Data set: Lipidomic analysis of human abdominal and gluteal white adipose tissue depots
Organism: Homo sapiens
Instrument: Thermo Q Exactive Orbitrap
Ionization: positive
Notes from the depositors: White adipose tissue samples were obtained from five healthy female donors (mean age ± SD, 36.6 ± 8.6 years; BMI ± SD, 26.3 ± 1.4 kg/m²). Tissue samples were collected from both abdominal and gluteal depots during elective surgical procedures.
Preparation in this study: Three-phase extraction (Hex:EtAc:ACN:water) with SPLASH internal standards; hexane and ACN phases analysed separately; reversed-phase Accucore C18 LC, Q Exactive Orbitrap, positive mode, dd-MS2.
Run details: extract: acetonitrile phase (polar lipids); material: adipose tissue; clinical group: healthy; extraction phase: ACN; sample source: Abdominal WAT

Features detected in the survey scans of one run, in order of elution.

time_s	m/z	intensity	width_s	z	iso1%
711	439.1506	8.9e4	35	-	-
711	429.2613	8.0e4	53	-	-
711	363.2284	7.4e4	16	-	-
714	816.5907	4.3e5	13	1	49
714	820.6222	3.3e5	27	1	59
714	575.4917	3.0e5	11	-	-
714	834.5600	2.7e5	19	1	55
714	439.3159	1.1e5	266	-	-
714	424.8974	8.8e4	19	-	-
714	358.8542	8.5e4	24	-	-
716	772.5430	1.6e5	53	-	-
716	744.6466	1.5e5	16	-	-
716	797.6552	1.4e5	27	-	-
716	984.7069	1.2e5	16	-	-
716	504.8596	8.6e4	21	-	-
716	823.6396	8.6e4	27	-	-
716	573.8498	7.8e4	27	-	-
716	377.3268	7.5e4	11	-	-
716	651.8673	7.4e4	16	-	-
719	824.6174	1.8e5	16	1	65
719	354.8950	9.0e4	27	-	-
719	325.2374	7.5e4	46	-	-
722	733.6228	4.6e5	21	1	42
722	958.6901	3.1e5	11	1	52
722	796.7393	9.4e4	37	-	-
722	593.9443	8.1e4	29	-	-
724	794.5706	2.6e5	11	-	-
724	675.5189	1.8e5	45	-	-
724	385.2106	1.4e5	392	-	-
724	414.1834	8.4e4	67	-	-
724	493.1227	7.7e4	21	-	-
724	349.0604	7.6e4	24	-	-
727	772.5201	2.3e5	11	-	-
727	670.5638	2.2e5	59	1	39
727	389.2548	8.3e4	35	-	-
727	400.1819	8.2e4	43	-	-
730	818.5945	4.4e5	21	1	64
730	408.2309	9.9e4	239	-	-
730	326.2330	8.5e4	38	-	-
730	375.3223	7.7e4	38	-	-
